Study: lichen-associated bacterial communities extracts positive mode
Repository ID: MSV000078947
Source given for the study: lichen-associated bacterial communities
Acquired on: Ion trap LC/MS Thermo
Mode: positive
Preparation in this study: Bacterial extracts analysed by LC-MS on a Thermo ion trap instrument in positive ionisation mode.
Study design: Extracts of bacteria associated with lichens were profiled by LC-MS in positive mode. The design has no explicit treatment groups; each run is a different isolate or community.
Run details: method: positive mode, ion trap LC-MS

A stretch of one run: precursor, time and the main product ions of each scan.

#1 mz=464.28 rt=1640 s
strong (>30%): 339.18 321.17
medium (5-30%): 382.03 356.11 354.01 328.07 316.03 283.06 243.10 229.08 225.31 213.23 211.18 177.23
weak (<5%): 397.13 384.09 367.79 343.88 342.04 330.15 313.84 311.21 302.18 297.07 215.21 208.19 203.06 194.38

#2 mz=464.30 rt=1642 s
strong (>30%): 339.14
medium (5-30%): 382.04 368.22 355.94 354.03 342.20 327.99 321.08 316.02 311.17 301.89 242.94 239.05 229.15 215.06 202.94
weak (<5%): 295.36 273.96 254.41 249.93 235.85 227.15 225.23 216.95 211.06 189.19 146.75 135.12

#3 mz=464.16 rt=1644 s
strong (>30%): 339.16
medium (5-30%): 407.39 382.15 368.08 353.77 342.10 329.91 327.87 321.11 300.18 243.01 228.97 215.10 211.13 202.90 201.05 199.03
weak (<5%): 446.12 444.79 385.40 316.17 299.49 297.49 294.91 259.54 239.25 227.26 188.90

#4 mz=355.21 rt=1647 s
strong (>30%): 337.09 319.19 273.15 241.12 227.09 213.03 199.03 187.14
medium (5-30%): 308.85 301.22 299.05 280.68 277.29 263.01 255.24 247.09 245.03 235.21 224.95 223.16 209.14 201.00 192.88 180.84 161.12 158.98 152.80 145.03

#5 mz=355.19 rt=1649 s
strong (>30%): 337.16 319.17 284.84 241.03 226.93 212.97 205.06
medium (5-30%): 313.12 299.13 295.23 273.23 259.05 255.28 247.00 245.12 220.96 215.20 209.08 201.02 199.26 187.14 181.20 173.04 161.17 158.85 147.01 145.20 143.22

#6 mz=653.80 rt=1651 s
strong (>30%): 635.38 626.73 625.99 624.35 622.01 594.83 585.91 581.75 555.17 524.99 508.16 496.86 482.17 330.42
medium (5-30%): 623.37 603.66 584.96 566.38 539.56 537.11 499.29 467.02 438.83 415.01 409.50 323.32 294.27 210.91

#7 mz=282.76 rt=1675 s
strong (>30%): 266.97 265.16 254.55 253.74 238.95 237.04 225.26 223.23 210.98 174.92
medium (5-30%): 268.05 264.03 259.07 256.13 255.26 240.07 238.25 235.98 230.12 227.12 196.78 184.81 156.96 147.15 136.71 107.02 94.10 90.54

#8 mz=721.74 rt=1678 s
strong (>30%): 704.59 703.10 701.93 696.57 685.14 675.26 633.04 608.89 605.44 603.91 593.31 574.03 519.38 451.67 409.01 327.16
medium (5-30%): 678.39 652.78 611.49 607.16 589.42 585.89 536.10 533.26 529.94 505.99 468.15 448.98

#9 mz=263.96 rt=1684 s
strong (>30%): 264.19 257.70 244.99 236.08 235.01 215.10 203.40 194.75 179.13 133.16
medium (5-30%): 259.00 254.73 253.82 248.93 248.07 232.49 230.56 228.29 222.79 220.08 218.09 217.11 205.11 199.78 180.74 177.03 175.04 164.96

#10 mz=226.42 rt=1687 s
strong (>30%): 209.17 208.40 199.07 171.13 158.74 85.82
medium (5-30%): 226.20 220.57 217.14 212.34 211.02 209.88 202.16 198.17 196.71 184.79 183.20 181.92 181.22 180.48 174.16 169.99 165.90 157.26 136.05 114.17 100.11 92.80

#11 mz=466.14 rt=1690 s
strong (>30%): 448.06 430.15 412.21 373.09 355.14
medium (5-30%): 466.40 464.12 458.72 447.19 435.66 434.13 422.42 420.08 411.50 403.37 379.12 337.16 330.95 209.14
weak (<5%): 450.34 429.18 424.00 421.13 407.22 389.77 360.05 354.18 336.30

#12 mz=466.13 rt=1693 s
strong (>30%): 448.06 430.13 412.05 373.13 355.22
medium (5-30%): 447.18 439.64 422.43 419.73 337.25 319.15
weak (<5%): 448.87 429.44 420.36 364.28 363.30 358.10 336.29 329.02 228.38 209.10 200.56

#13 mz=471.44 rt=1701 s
strong (>30%): 471.32 453.06 452.08 442.27 435.31 429.11 412.04 403.88 402.42 391.53 381.03 329.93 318.31 305.27 189.09
medium (5-30%): 455.99 454.40 443.21 439.84 427.58 424.56 398.67 371.08 344.38 303.69 266.45 264.70 250.98

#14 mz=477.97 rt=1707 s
strong (>30%): 461.29 460.19 459.03 441.19 419.17 394.05 376.20 322.91 265.16
medium (5-30%): 478.36 450.48 446.28 442.92 433.23 421.97 415.57 405.18 398.89 368.22 352.26 340.84 324.77 293.21 264.29 249.13 234.92 199.76 188.57

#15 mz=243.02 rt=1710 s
strong (>30%): 243.13 229.02 225.15 134.95
medium (5-30%): 236.59 228.15 223.69 219.51 215.11 214.45 210.00 201.22 199.89 198.39 196.83 182.86 180.85 161.08 152.93 152.22 145.02 134.14 133.19 125.09 113.20 106.98 96.75 78.89

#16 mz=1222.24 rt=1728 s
strong (>30%): 1090.15 990.16 878.11
medium (5-30%): 1221.84 1163.60 1091.05 991.32 978.74 977.90 969.87 890.04 865.88 787.44 778.08 767.35 766.09 755.87 666.07 655.12 441.32
weak (<5%): 1169.40 999.29 891.29 859.10 778.78 755.02 653.95 632.75

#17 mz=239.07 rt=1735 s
strong (>30%): 239.10 221.13 211.03 210.04 146.00 93.93
medium (5-30%): 233.87 226.39 224.90 224.12 222.46 214.61 207.11 197.04 192.78 180.16 178.98 165.06 164.20 161.04 160.21 151.05 142.04 138.76 132.78 120.87 107.14 96.87

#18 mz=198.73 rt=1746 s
strong (>30%): 184.15 180.85
medium (5-30%): 196.32 191.81 174.65 171.07 170.23 169.02 163.18 162.15 156.94 155.60 153.88 148.74 129.11 127.14 112.97 109.44 99.59 96.85 85.06 80.84 68.68
weak (<5%): 126.14 121.98 120.93 101.98 70.92

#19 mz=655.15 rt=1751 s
strong (>30%): 655.43 637.58 636.88 627.36 624.66 622.63 598.03 586.80 541.90 528.03 507.99 497.98 485.08 484.02 465.05 446.40 434.71 396.53 383.19 340.90 222.92
medium (5-30%): 638.31 620.32 616.25 587.40 520.53 453.32 385.01

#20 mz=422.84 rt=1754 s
strong (>30%): 423.19 405.32 395.46 379.10 366.11 364.83 360.98 347.44 325.62 322.09 293.96 225.11 222.62 221.23 213.27 198.86
medium (5-30%): 419.06 407.06 404.28 377.55 368.93 362.89 354.22 342.03 305.96 288.90 284.91 214.10

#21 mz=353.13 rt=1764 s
strong (>30%): 335.11 317.22 271.08 253.05
medium (5-30%): 285.15 270.33 261.21 252.12 249.21 244.96 235.24 227.09 209.19
weak (<5%): 334.45 297.29 267.14 261.85 258.94 242.93 223.24 199.20 197.14 183.22 159.15 157.79 150.59 122.98

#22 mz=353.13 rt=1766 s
strong (>30%): 335.13 317.12 271.10 253.01
medium (5-30%): 245.12
weak (<5%): 297.07 285.19 275.22 251.31 243.03 235.11 209.26 169.10

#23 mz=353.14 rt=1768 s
strong (>30%): 335.09 317.24 271.05
medium (5-30%): 297.23 285.08 253.03 244.86
weak (<5%): 291.21 269.12 259.13 251.24 243.14 239.07 235.29 225.29 209.18 159.15

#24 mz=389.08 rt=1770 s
strong (>30%): 371.08 353.12 335.09
medium (5-30%): 317.06 271.13 252.51
weak (<5%): 370.38 334.14 226.96 214.78 170.84

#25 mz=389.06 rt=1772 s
strong (>30%): 371.11 353.13 335.16
medium (5-30%): 317.14 271.08 253.09
weak (<5%): 370.05 352.50 307.37

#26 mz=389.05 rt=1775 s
strong (>30%): 371.16 353.12 335.10
medium (5-30%): 317.09 271.08 252.85
weak (<5%): 335.73 311.04 244.88

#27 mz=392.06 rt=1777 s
strong (>30%): 374.06 373.11 356.17 319.34
medium (5-30%): 392.24 374.97 363.13 357.91 355.15 354.48 337.59 336.96 334.94 333.23 317.56 306.09 303.81 280.08 278.40 273.21 250.83 246.04 243.68 240.47 237.21 223.16 149.09
weak (<5%): 158.91

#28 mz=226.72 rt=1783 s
strong (>30%): 209.02 199.02 158.84 85.99
medium (5-30%): 226.46 209.92 207.81 198.36 191.24 188.71 184.87 180.89 171.01 157.38 155.94 111.41 90.93
weak (<5%): 182.20 170.03 161.87 153.02 144.98 131.01 124.79 105.93 100.00 95.26 82.77

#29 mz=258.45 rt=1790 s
strong (>30%): 258.23 240.25
medium (5-30%): 241.08 234.73 230.97 214.89 213.77 189.67 187.91 173.82
weak (<5%): 255.43 251.71 239.28 235.67 217.90 212.48 184.74 148.88 146.19 84.89

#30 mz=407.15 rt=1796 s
strong (>30%): 389.03 371.03 353.14
weak (<5%): 387.91 335.16 271.15 242.69

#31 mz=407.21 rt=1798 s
strong (>30%): 389.05 371.09 353.13
medium (5-30%): 388.45
weak (<5%): 387.79 352.40 335.41 334.79 325.07 307.27

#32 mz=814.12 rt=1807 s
strong (>30%): 814.39 796.81 771.14 768.01 754.80 746.21 717.29 541.08
medium (5-30%): 785.16 780.93 777.95 777.05 756.33 744.90 737.43 702.14 605.64 574.67 562.30 555.52 506.36 501.35 497.37 494.31 474.16 472.98 393.13 390.97

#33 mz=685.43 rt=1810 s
strong (>30%): 685.16 550.01 331.84
medium (5-30%): 660.29 657.62 640.44 616.34 600.95 568.96 525.61 488.11 469.01 463.14 327.12 314.60 312.76
weak (<5%): 653.00 626.28 508.93 482.29

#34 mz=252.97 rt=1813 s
strong (>30%): 126.91
medium (5-30%): 234.97 172.77 171.22 154.84 136.81 109.00 108.25 81.03
weak (<5%): 253.30 224.93 126.11 98.89 78.94

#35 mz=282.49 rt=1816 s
strong (>30%): 282.31 265.09 264.17 241.52 238.97 224.04 194.93 134.06
medium (5-30%): 279.09 269.77 268.27 258.87 255.10 254.31 252.55 247.15 240.43 236.08 234.48 232.14 211.31 188.94 186.12 184.96 183.35 181.11 159.31 130.97

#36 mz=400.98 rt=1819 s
strong (>30%): 383.14 315.10 246.91 216.78
medium (5-30%): 385.99 382.14 377.28 375.53 367.75 360.25 354.02 334.28 333.05 331.25 329.60 327.32 325.39 316.97 316.27 297.17 284.61 274.36 270.38 260.97 201.19 200.36 146.92 144.85

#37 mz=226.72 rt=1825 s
strong (>30%): 209.09 199.18 198.53 181.22 158.78 85.92
medium (5-30%): 222.64 221.50 220.71 214.33 208.32 202.65 190.86 184.98 182.97 182.20 170.80 169.11 158.12 156.98 142.84 100.16 90.97 81.00 68.45
weak (<5%): 210.17 186.43 166.70

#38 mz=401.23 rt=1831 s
strong (>30%): 315.06 246.94
medium (5-30%): 401.33 383.21 374.05 367.35 355.41 354.36 344.07 332.41 317.32 316.05 314.23 255.23 247.99 217.04 215.43 199.92 195.32 185.07 169.89 154.88 146.44
weak (<5%): 382.14 349.16 336.77 200.90 143.47

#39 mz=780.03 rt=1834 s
strong (>30%): 401.09
medium (5-30%): 780.24 762.19 760.95 721.98 720.95 636.98 402.02 315.13
weak (<5%): 747.22 719.18 693.01 691.31 676.15 669.64 663.05 660.41 649.01 509.99 411.01

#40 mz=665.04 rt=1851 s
strong (>30%): 579.10 493.19 475.13 407.00 388.99
medium (5-30%): 647.45 634.42 606.12 560.68 535.36 523.19 505.40 492.03 402.99 364.35 321.09 303.00 299.29
weak (<5%): 646.73 627.81 620.55 612.83 553.62 483.46 440.84 356.26 343.46 234.96

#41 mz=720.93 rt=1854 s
strong (>30%): 720.55 703.02 601.20 593.41 580.54 526.48 455.23
medium (5-30%): 718.34 705.34 702.25 677.21 675.45 674.62 662.16 652.84 651.83 586.22 584.72 567.25 532.90 522.42 517.28 492.99 480.51 465.43 394.23 361.50 333.35

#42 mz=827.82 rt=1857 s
strong (>30%): 807.02 800.11 797.87 742.27 650.10 615.27 546.17 474.46
medium (5-30%): 827.66 810.66 809.38 798.74 769.15 759.70 757.37 738.45 707.39 698.80 689.01 661.68 633.48 623.38 564.55 561.62 552.67 550.18 451.26 236.00

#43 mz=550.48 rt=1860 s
strong (>30%): 550.44 298.96 294.04
medium (5-30%): 533.17 532.44 531.19 504.36 503.42 492.99 481.83 462.88 385.51 366.11 356.54 314.27 300.07 295.11 291.78 237.84 236.27 218.16 177.03
weak (<5%): 519.24 486.36 472.97 434.25 397.56 325.32

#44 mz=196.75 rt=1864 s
strong (>30%): 178.77 169.19 154.92 140.94 112.95
medium (5-30%): 195.17 180.27 179.66 172.87 172.07 168.47 154.15 150.93 138.70 122.89 109.14 81.07 69.86
weak (<5%): 167.44 156.71 136.92 72.03 71.31

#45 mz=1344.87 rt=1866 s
strong (>30%): 1327.31 1322.33 1316.76 1312.68 1286.82 1276.69 1242.03 1158.56 1146.65 1140.57 1056.71 958.82 875.16
medium (5-30%): 1309.73 1124.33

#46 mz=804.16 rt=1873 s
strong (>30%): 804.29 785.99 745.27 651.16 565.58
medium (5-30%): 776.54 771.28 760.35 749.00 736.20 712.79 701.05 688.91 674.38 670.10 644.45 631.07 623.11 609.22 547.16 538.47 503.48 405.14 368.32
weak (<5%): 711.09 689.96 537.33 509.25

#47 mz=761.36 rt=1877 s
strong (>30%): 761.54 716.13 692.98 506.41
medium (5-30%): 743.55 742.92 741.89 735.36 733.21 728.29 720.12 718.63 716.93 704.87 694.01 687.41 669.26 585.09 573.22 521.88 485.37 478.17 476.93 471.16 401.33 397.62 340.48 300.08

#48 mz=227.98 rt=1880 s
strong (>30%): 209.06 198.94 158.81 85.96
medium (5-30%): 228.21 209.97 204.81 199.93 198.30 197.34 186.78 182.11 180.82 178.01 171.10 170.22 159.71 158.20 157.14 135.91 131.17 119.17 110.77 100.15 95.42 90.88 85.00
weak (<5%): 153.04

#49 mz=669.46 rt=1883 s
strong (>30%): 669.32 651.27 647.70 637.40 626.95 583.32 580.23 525.47 503.16 474.84 340.97 275.02
medium (5-30%): 659.90 652.42 650.11 642.57 634.47 622.76 619.24 613.80 611.17 558.41 552.78 482.10 458.82 393.11 361.38 268.66

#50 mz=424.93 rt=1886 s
strong (>30%): 424.71 407.08 397.26 378.61 366.18 349.91 309.11
medium (5-30%): 414.24 410.22 402.82 394.11 355.24 354.15 336.93 327.04 319.51 304.95 291.06 288.85 275.09 262.69 216.31 214.04 209.15 179.38 176.31 171.52 135.29

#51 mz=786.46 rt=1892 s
strong (>30%): 786.68 692.90 624.12 489.35
medium (5-30%): 776.24 768.34 767.69 757.04 727.79 723.79 699.99 696.46 690.27 674.61 658.62 651.22 632.97 616.84 612.38 610.02 591.22 562.88 534.73 533.12 510.62 476.15 470.94 408.11
